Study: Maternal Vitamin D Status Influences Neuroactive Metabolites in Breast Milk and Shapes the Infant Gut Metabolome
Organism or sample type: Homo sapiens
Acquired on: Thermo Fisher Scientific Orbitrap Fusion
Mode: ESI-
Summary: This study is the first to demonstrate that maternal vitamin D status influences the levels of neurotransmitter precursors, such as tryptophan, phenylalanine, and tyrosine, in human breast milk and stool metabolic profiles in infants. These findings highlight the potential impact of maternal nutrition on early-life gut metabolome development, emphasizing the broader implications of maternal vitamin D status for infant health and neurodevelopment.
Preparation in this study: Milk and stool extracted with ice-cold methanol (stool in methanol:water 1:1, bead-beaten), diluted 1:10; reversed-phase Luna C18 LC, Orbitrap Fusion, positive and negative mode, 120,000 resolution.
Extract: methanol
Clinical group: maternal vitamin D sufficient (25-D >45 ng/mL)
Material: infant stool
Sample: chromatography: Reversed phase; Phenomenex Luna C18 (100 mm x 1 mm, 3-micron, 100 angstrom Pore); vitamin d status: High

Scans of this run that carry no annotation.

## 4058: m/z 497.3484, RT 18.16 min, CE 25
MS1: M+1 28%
89.0240 4
202.0317 2
202.0438 5
202.0499 7
202.0788 100
202.1012 10
202.1074 4
202.1199 2
202.8885 3
497.3496 11

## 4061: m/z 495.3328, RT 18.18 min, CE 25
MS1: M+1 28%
87.0084 7
202.0436 5
202.0788 100
202.1009 9
202.1078 4
202.8875 2
495.3342 5

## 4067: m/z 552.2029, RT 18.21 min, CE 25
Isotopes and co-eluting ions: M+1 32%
164.0716 3
202.0788 100
202.1012 10
202.1073 5
460.1919 3
461.1991 5
462.2078 10
506.2013 5
507.2050 12
552.2032 31

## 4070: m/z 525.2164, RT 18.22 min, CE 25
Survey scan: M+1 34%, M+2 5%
116.9283 29
117.0190 3
117.9284 2
202.0501 8
202.0788 100
202.1011 10
202.1078 4
202.1135 3

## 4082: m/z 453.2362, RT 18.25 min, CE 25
406.2686 3
407.2805 100
408.2838 10
453.2321 9

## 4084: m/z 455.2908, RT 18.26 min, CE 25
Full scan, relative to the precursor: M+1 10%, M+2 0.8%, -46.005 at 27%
202.0501 8
202.0788 100
202.1012 10
202.1075 3
202.1136 3
202.8889 5
407.2800 8
408.2835 12
409.2863 100
410.2890 25

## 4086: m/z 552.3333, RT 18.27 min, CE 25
164.0717 4
202.0500 8
202.0788 100
202.1009 10
202.1142 3
461.1990 5
462.2072 8
506.1985 3
507.2044 17
552.3334 27

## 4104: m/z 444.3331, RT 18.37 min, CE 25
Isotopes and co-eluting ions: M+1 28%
202.0504 6
202.0788 100
202.1012 8
202.1074 5
202.1135 3
202.8873 3
255.2334 12
256.2368 2

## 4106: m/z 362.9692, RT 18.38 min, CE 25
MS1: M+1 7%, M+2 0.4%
118.9923 17
168.9893 51
202.0444 4
202.0499 6
202.0788 100
202.0959 13
202.1010 10
202.1075 5
318.9798 59
319.9829 3

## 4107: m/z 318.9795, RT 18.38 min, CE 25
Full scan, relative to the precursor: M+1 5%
118.9923 41
168.9893 100
202.0788 68
202.1008 6
202.1075 4
202.8869 3
318.9798 76

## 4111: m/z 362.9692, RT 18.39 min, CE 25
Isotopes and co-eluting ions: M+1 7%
118.9923 13
168.9893 38
202.0437 6
202.0788 100
202.1009 11
202.1075 5
318.9797 33
319.9835 3

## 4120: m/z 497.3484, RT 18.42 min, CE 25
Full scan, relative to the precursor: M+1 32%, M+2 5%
202.0388 3
202.0788 100
202.1012 10
202.1074 4
202.1134 3
202.8883 3

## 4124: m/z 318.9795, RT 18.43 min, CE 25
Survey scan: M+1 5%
118.9923 41
168.9893 100
169.9925 5
202.0447 4
202.0788 100
202.1010 12
202.1074 4
202.1141 3
318.9798 62

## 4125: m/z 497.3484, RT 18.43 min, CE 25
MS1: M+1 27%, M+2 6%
202.0500 7
202.0788 100
202.1012 10
202.1074 5
202.1137 2
202.8876 3
453.2327 3
497.3495 4

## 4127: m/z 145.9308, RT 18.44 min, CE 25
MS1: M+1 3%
51.4818 33
51.8462 28
70.3595 27
83.0498 58
100.9333 100
101.0605 84
134.2024 33

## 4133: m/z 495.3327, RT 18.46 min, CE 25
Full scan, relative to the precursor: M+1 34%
202.0387 2
202.0431 3
202.0788 100
202.1012 10
202.1078 5
202.1133 3
202.8886 3

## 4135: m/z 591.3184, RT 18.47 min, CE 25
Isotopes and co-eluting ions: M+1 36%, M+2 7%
124.0766 8
202.0501 6
202.0788 100
202.1011 10
202.1074 4
257.1660 23
289.1558 11
422.2451 6
466.2346 12
591.3181 42

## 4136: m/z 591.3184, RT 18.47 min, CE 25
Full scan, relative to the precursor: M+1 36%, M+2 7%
124.0765 6
202.0433 4
202.0788 100
202.1012 10
202.1075 4
257.1662 14
258.1695 5
289.1561 6
466.2361 5
591.3198 14

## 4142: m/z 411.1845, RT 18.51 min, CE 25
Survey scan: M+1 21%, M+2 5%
202.0384 3
202.0431 2
202.0788 100
202.1013 10
202.1077 5
202.1133 3
202.8875 3
411.1854 16

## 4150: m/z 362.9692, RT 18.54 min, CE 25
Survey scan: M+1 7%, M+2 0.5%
118.9923 20
168.9893 57
202.0433 6
202.0788 100
202.1009 10
202.1077 6
318.9798 40
319.9830 3

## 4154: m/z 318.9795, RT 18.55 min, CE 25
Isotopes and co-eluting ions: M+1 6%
118.9923 35
168.9893 100
202.0788 60
202.1007 6
202.1075 3
202.1135 2
202.8869 3
318.9798 72

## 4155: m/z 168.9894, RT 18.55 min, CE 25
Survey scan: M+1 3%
53.9046 3
91.9334 2
142.0165 3
143.0993 2
168.9893 100

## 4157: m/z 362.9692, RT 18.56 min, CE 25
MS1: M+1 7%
118.9923 11
168.9893 39
169.9922 2
202.0788 100
202.1010 11
202.1075 4
202.1137 3
202.8883 3
318.9797 33
319.9829 3

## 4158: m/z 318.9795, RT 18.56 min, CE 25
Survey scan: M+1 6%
118.9923 35
168.9893 90
169.9927 5
202.0788 100
202.1009 11
202.1078 5
202.8900 3
318.9798 64

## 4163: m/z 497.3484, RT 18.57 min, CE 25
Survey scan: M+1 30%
202.0788 100
202.1013 10
202.1139 3

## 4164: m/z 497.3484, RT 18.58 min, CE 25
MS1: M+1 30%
202.0501 7
202.0788 100
202.1012 9
202.1075 3
202.1141 4
497.3499 8

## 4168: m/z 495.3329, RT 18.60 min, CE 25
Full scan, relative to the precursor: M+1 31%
202.0381 3
202.0788 100
202.1012 9
202.1074 5
202.1135 3
202.8872 3
495.3344 14

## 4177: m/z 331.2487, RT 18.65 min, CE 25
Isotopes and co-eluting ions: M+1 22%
202.0433 6
202.0788 100
202.1012 11
202.1074 5
202.8888 3
215.1288 2
331.2491 30

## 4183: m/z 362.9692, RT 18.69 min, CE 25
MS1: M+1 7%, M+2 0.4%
118.9923 18
168.9893 57
202.0788 100
202.0960 13
202.1008 9
202.1077 6
202.8887 2
318.9798 47
319.9828 4

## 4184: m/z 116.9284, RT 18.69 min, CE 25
71.0498 4
73.0290 20
99.0085 2
99.9255 53
116.9282 100
